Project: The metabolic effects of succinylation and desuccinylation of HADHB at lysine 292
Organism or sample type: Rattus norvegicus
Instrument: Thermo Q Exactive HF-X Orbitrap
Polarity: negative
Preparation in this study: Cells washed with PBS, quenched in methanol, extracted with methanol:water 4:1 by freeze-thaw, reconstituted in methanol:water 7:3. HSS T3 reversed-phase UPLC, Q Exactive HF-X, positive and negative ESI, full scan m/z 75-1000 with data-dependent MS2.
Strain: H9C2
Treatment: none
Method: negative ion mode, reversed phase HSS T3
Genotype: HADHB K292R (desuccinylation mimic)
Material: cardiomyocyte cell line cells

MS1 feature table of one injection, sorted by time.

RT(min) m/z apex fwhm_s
5.05 165.0546 6.0e5 9
5.05 307.1118 4.8e5 15
5.05 240.0802 4.7e5 41
5.05 280.9827 4.3e5 16
5.06 227.1285 3.3e6 6
5.06 195.1016 2.7e6 6
5.06 127.0753 2.1e6 6
5.06 357.2219 1.5e6 5
5.06 160.0522 1.5e6 5
5.06 193.0496 1.3e6 6
5.06 148.0155 1.1e6 5
5.06 151.0503 8.5e5 6
5.06 257.0584 6.3e5 5
5.06 316.1582 5.6e5 5
5.06 158.1258 5.4e5 74
5.06 83.0351 5.0e5 18
5.06 382.5496 4.5e5 12
5.06 209.0663 4.4e5 15
5.07 217.0023 4.2e6 101
5.07 269.0881 1.9e6 10
5.07 158.0602 1.9e6 16
5.07 181.9732 1.5e6 5
5.07 192.9446 1.1e6 6
5.07 262.1702 1.1e6 4
5.07 237.1109 9.6e5 4
5.07 191.0708 5.3e5 17
5.07 285.1704 4.5e5 6
5.07 136.0393 4.4e5 15
5.09 287.1507 1.4e6 5
5.09 164.0168 1.3e6 6
5.09 377.0360 9.1e5 8
5.09 201.0244 7.7e5 74
5.09 212.9094 4.8e5 10
5.10 386.2109 3.9e6 6
5.10 490.2196 1.5e6 3
5.10 174.9458 5.4e5 44
5.10 233.9777 5.2e5 19
5.10 96.9757 5.0e5 15
5.10 309.1008 4.2e5 6
5.11 154.9896 2.1e6 5
5.11 348.1444 1.2e6 4
5.11 301.0696 9.1e5 7
5.11 272.0886 5.4e5 6
5.11 635.2640 5.1e5 7
5.11 136.0335 4.4e5 23
5.12 139.0753 1.6e6 4
5.12 634.2684 1.4e6 5
5.12 524.2398 1.4e6 4
5.12 502.1140 9.0e5 3
5.12 282.2515 6.7e5 34
5.12 265.1092 6.0e5 8
5.12 509.2842 4.4e5 7
5.12 339.1811 4.1e5 3
5.14 149.0597 4.2e6 6
5.15 170.0443 4.4e5 24
5.16 514.2806 1.1e6 5
5.16 335.1765 8.0e5 5
5.16 362.1595 6.9e5 4
5.16 178.0264 6.8e5 6
5.16 151.0756 5.5e5 13
5.16 187.0605 4.4e5 40
5.17 340.1530 3.8e6 4
5.17 324.1795 3.7e6 5
5.17 264.1571 3.1e6 4
5.17 300.1350 2.3e6 5
5.17 415.0655 1.0e6 3
5.17 508.1756 7.5e5 5
5.17 342.1001 5.7e5 5
5.17 299.1856 5.3e5 25
5.17 110.0236 5.3e5 57
5.17 96.9628 5.3e5 7
5.17 257.1757 5.2e5 27
5.17 508.3417 5.1e5 8
5.17 126.0551 4.7e5 16
5.17 103.0025 4.4e5 35
5.17 108.9009 4.4e5 48
5.19 225.1485 2.4e6 5
5.19 362.1355 1.4e6 4
5.19 326.1421 1.3e6 7
5.19 302.1318 8.1e5 3
5.19 305.1711 7.1e5 3
5.19 224.1652 6.0e5 4
5.19 243.1567 5.9e5 5
5.19 140.0345 5.3e5 41
5.19 417.2126 4.7e5 7
5.19 269.1756 4.3e5 15
5.20 173.1170 5.4e6 6
5.20 247.0972 1.1e6 5
5.20 122.0237 9.0e5 97
5.20 336.1274 6.7e5 8
5.20 207.1023 5.7e5 32
5.20 215.0323 4.9e5 25
5.20 119.0491 4.6e5 9
5.20 235.1328 4.5e5 15
5.21 201.1482 3.7e6 4
5.21 299.0258 1.3e6 7
5.21 283.1548 9.5e5 9
5.21 317.1594 6.9e5 5
5.22 271.1180 1.0e6 7
5.22 590.1998 7.4e5 12
5.24 401.0860 3.8e6 4
5.24 221.1179 5.6e5 21
5.24 155.0339 4.4e5 13
5.24 173.0447 4.2e5 16
5.24 198.9310 4.1e5 7
5.25 450.1723 2.3e6 4
5.25 225.1123 1.6e6 6
5.25 297.2424 8.0e5 74
5.25 183.1383 5.9e5 7
5.26 558.2286 5.9e6 4
5.26 224.0280 2.4e6 5
5.26 255.0549 1.9e6 4
5.26 219.0657 1.1e6 4
5.26 339.1811 6.0e5 10
5.26 174.8861 4.9e5 55
5.26 257.2391 4.5e5 47
5.26 302.5330 4.4e5 8
5.26 196.0605 4.1e5 8
5.27 329.2324 3.1e6 5
5.27 155.0009 2.4e6 80
5.27 292.1590 2.1e6 4
5.27 165.0545 1.4e6 4
5.27 225.0248 1.3e6 4
5.27 196.8941 9.6e5 52
5.27 241.1080 8.9e5 6
5.27 212.9271 8.6e5 47
5.27 313.1115 8.2e5 7
5.27 166.0860 7.8e5 4
5.27 568.2651 6.8e5 45
5.27 410.1636 5.3e5 8
5.27 323.0270 4.5e5 15
5.29 267.1601 2.1e6 5
5.29 290.1966 1.1e6 4
5.29 144.9905 6.1e5 74
5.29 716.2575 4.3e5 4
5.30 231.0635 3.7e6 4
5.30 120.0373 2.6e6 139
5.30 338.1783 2.1e6 12
5.30 244.1008 8.2e5 7
5.30 207.0188 7.7e5 4
5.30 173.9772 6.2e5 4
5.30 108.0443 5.5e5 73
5.30 255.8218 5.3e5 14
5.30 257.8189 5.0e5 19
5.31 197.8075 2.9e6 62
5.31 195.8100 2.3e6 44
5.31 171.9795 1.9e6 4
5.31 309.1006 8.5e5 14
5.31 344.1887 8.3e5 7
5.31 169.0497 5.3e5 25
5.32 301.0052 1.4e6 5
5.34 187.1336 2.7e6 5
5.34 235.1440 2.3e6 8
5.34 423.2645 1.7e6 8
5.34 522.2825 9.2e5 12
5.34 459.2414 8.5e5 7
5.34 127.1118 6.4e5 10
5.34 666.2351 5.1e5 4
5.34 157.8620 4.3e5 8
5.35 245.0789 1.7e6 5
5.35 119.0853 4.4e5 3
5.36 522.1952 5.3e6 5
5.36 207.1386 3.5e6 5
5.36 239.1288 2.3e6 6
5.36 168.0292 6.1e5 14
5.36 184.0609 5.3e5 65
5.36 212.9100 5.3e5 39
5.36 342.1137 4.8e5 7
5.36 193.0498 4.1e5 5
5.37 261.1128 1.6e6 4
5.37 488.2440 1.4e6 8
5.37 251.0951 1.1e6 10
5.37 159.0291 9.4e5 75
5.37 160.9553 7.8e5 4
5.37 121.0383 6.4e5 44
5.37 162.9527 5.2e5 3
5.37 83.0352 4.3e5 24
5.39 291.1239 3.8e6 5
5.39 304.1547 1.9e6 4
5.39 179.0698 1.4e6 7
5.39 218.9613 1.2e6 5
5.39 141.0703 8.1e5 4
5.39 195.1382 7.0e5 7
5.39 179.0342 6.8e5 76
5.39 163.1119 6.5e5 7
5.39 217.1808 6.3e5 6
5.39 215.1069 6.0e5 3
5.39 509.2904 5.4e5 10
5.39 280.1131 5.2e5 7
5.39 254.1760 4.8e5 4
5.39 498.2619 4.4e5 19
5.40 298.9931 2.3e6 4
5.40 273.1274 8.0e5 11
5.40 257.1386 7.4e5 9
5.40 233.1172 6.0e5 6
5.40 111.0439 4.3e5 30
5.41 338.0474 4.7e6 3
5.41 272.0885 2.3e6 4
5.41 304.0610 7.3e5 3
5.41 378.9925 6.9e5 13
5.41 285.2066 4.6e5 4
5.41 143.0203 4.3e5 10
5.42 269.1407 1.9e6 5
5.42 255.0543 9.4e5 4
5.42 179.1071 7.6e5 4
5.42 277.1444 7.3e5 6
5.44 234.9755 5.6e6 65
5.44 135.0804 4.1e6 4
5.44 224.0282 1.2e6 4
5.44 431.2273 7.5e5 8
5.44 320.1854 6.3e5 3
5.44 297.1706 5.7e5 34
5.44 280.9824 4.6e5 10
5.45 209.0843 2.3e6 7
5.45 171.9458 5.6e5 42
5.45 765.5414 4.3e5 14
5.45 283.2825 4.2e5 4
5.45 353.1963 4.2e5 4
5.46 509.2842 2.3e6 6
5.46 443.1691 1.2e6 4
5.46 234.1119 9.6e5 4
5.46 131.0897 7.3e5 57
5.46 96.9757 4.8e5 12
5.47 447.2814 5.6e6 4
5.47 471.3246 2.6e6 3
5.47 209.1177 2.3e6 5
5.47 493.3101 1.7e6 4
5.47 410.3001 6.7e5 4
5.47 469.2616 5.9e5 3
5.47 843.5920 5.1e5 13
5.47 324.2179 4.8e5 7
5.49 143.0488 2.2e6 4
5.49 180.0294 8.4e5 10
5.49 346.0543 8.4e5 40
5.49 146.9650 7.5e5 71
5.49 88.9869 4.8e5 36
5.49 210.0876 4.4e5 6
5.49 579.0244 4.2e5 6
5.49 670.1569 4.1e5 3
5.50 173.1169 3.7e6 5
5.50 285.1265 3.2e6 8
5.50 590.2005 2.3e6 4
5.50 359.1651 5.6e5 5
5.50 167.1065 4.9e5 5
5.50 188.1365 4.3e5 5
5.51 263.1284 4.1e6 4
5.51 165.0910 1.8e6 4
5.51 211.0958 9.4e5 7
5.51 85.0283 8.6e5 47
5.51 209.0663 6.8e5 8
5.51 160.8917 4.3e5 29
5.52 155.1065 2.2e6 4
5.52 352.2256 1.6e6 4
5.52 716.2677 7.6e5 4
5.52 375.0324 5.4e5 4
5.54 256.1910 2.5e6 4
5.54 393.0432 7.5e5 8
5.54 213.1853 4.6e5 18
5.55 141.0910 5.9e6 6
5.55 166.0504 5.2e6 4
5.55 291.1242 3.0e6 4
5.55 125.0232 2.8e6 6
5.55 297.0882 2.8e6 4
5.55 299.0255 2.0e6 16
5.55 343.1151 1.4e6 4
5.55 199.1118 1.2e6 4
5.55 301.1647 1.1e6 6
5.55 299.0861 9.8e5 3
5.55 347.0988 8.2e5 6
5.55 279.2322 6.9e5 74
5.55 336.1274 6.2e5 8
5.55 271.1544 5.9e5 39
5.56 308.1981 2.4e6 4
5.56 325.1662 1.7e6 3
5.56 191.1067 1.2e6 4
5.56 207.0655 7.6e5 7
5.56 309.1553 6.3e5 3
5.56 257.1757 6.3e5 6
5.56 269.0875 5.0e5 17
5.57 327.2172 2.6e6 7
5.57 345.0467 1.3e6 7
5.57 323.1484 6.8e5 4
5.57 255.1029 6.1e5 4
5.57 271.1907 5.7e5 28
5.57 93.0334 4.4e5 28
5.59 315.0567 2.9e6 4
5.59 351.0342 2.0e6 3
5.59 179.0697 1.6e6 5
5.59 265.1100 1.6e6 7
5.59 206.1168 1.0e6 3
5.59 169.1588 5.7e5 4
5.59 303.0843 5.1e5 12
5.59 216.8532 5.0e5 38
5.60 227.1287 2.3e6 6
5.60 602.3122 8.9e5 16
5.60 169.0497 4.1e5 26
5.61 287.2233 2.3e6 11
5.61 209.1070 6.0e5 4
5.62 215.1643 3.7e6 6
5.62 197.0601 1.3e6 4
5.62 305.0824 1.1e6 4
5.64 193.1230 6.0e5 4
5.64 126.9038 4.7e5 37
5.65 237.1483 4.4e6 5
5.65 221.1176 1.8e6 4
5.65 125.0961 1.5e6 5
5.65 231.1029 1.5e6 5
5.65 373.0436 1.5e6 12
5.65 427.0286 8.7e5 12
5.65 348.2752 6.0e5 10
5.65 253.0873 6.0e5 3
5.65 235.0972 5.2e5 10
5.66 314.1611 2.4e6 4
5.66 251.1131 1.1e6 4
5.66 236.1419 9.2e5 3
5.66 299.1856 5.2e5 29
5.66 156.0659 4.7e5 19
5.67 191.0711 8.2e5 4
5.67 520.2161 5.6e5 9
5.67 471.2587 4.8e5 5
5.69 187.1334 3.7e6 5
5.69 185.1542 2.6e6 5
5.69 498.2894 1.3e6 11
5.69 167.1068 1.3e6 4
5.69 194.0452 6.2e5 4
5.69 186.1210 5.5e5 15
5.70 232.1344 2.6e6 3
5.70 115.0025 8.3e5 77
5.71 401.3012 1.9e6 4
5.71 311.1857 9.6e5 8
5.71 283.1546 6.4e5 10
5.71 378.0521 5.5e5 4
5.71 157.8618 4.8e5 12
5.72 211.0351 4.3e6 5
5.72 445.1849 6.2e5 3
5.72 841.5834 6.2e5 8
5.72 838.5643 5.5e5 8
5.74 249.1129 5.1e6 4
5.74 177.0915 3.9e6 5
5.74 309.1344 3.4e6 5
5.74 207.1388 2.3e6 4
5.74 87.0439 2.0e6 6
5.74 180.1021 1.8e6 4
5.74 235.1342 1.2e6 14
5.74 738.5364 8.3e5 27
5.74 219.1052 7.3e5 8
5.74 146.0363 7.2e5 5
5.74 227.0299 5.1e5 3
5.74 132.0291 4.9e5 18
5.75 315.1799 5.8e6 5
5.75 153.0910 3.4e6 5
5.75 177.9120 8.1e5 41
5.75 285.1704 7.9e5 7
5.76 265.1440 4.0e6 8
5.76 269.1210 1.9e6 5
5.76 304.2117 1.6e6 14
5.76 619.2854 1.0e6 32
5.76 226.1800 9.5e5 5
5.76 598.3096 8.9e5 20
5.76 689.5554 7.6e5 18
5.76 280.1682 7.0e5 14
5.76 787.5973 5.4e5 16
5.76 800.5445 5.2e5 7
5.76 736.5152 4.8e5 6
5.76 478.2940 4.8e5 14
5.76 572.2929 4.1e5 10
5.77 193.0856 5.7e6 5
5.77 153.1276 4.4e6 4
5.77 227.1285 2.8e6 14
5.77 329.2328 1.8e6 11
5.77 286.2007 1.6e6 5
5.77 209.1075 1.5e6 7
5.77 179.1072 1.5e6 4
5.77 281.0847 9.1e5 7
5.77 183.1383 7.9e5 8
5.77 262.1571 7.8e5 6
5.77 857.5189 7.2e5 10
5.77 198.9310 5.9e5 19
5.77 342.2464 5.7e5 14
5.77 316.9780 4.2e5 6
5.79 85.0033 5.0e5 17
5.79 622.3076 4.9e5 16
5.79 485.6814 4.9e5 21
5.80 201.9563 2.1e6 40
5.80 163.0392 8.4e5 5
5.80 159.9385 7.8e5 26
5.80 201.1485 6.8e5 4
5.80 115.9195 6.4e5 36
5.80 520.2671 5.5e5 40
5.80 127.0503 4.7e5 14
5.81 764.5986 1.1e6 11
5.81 814.5618 5.4e5 16
5.81 187.0605 4.3e5 8
5.81 352.0742 4.1e5 5
5.82 258.1524 2.2e6 9
5.82 759.5624 9.7e5 13
5.82 119.0379 7.3e5 8
5.82 483.2732 7.0e5 32
5.82 485.2810 6.8e5 11
5.82 84.6202 6.1e5 23
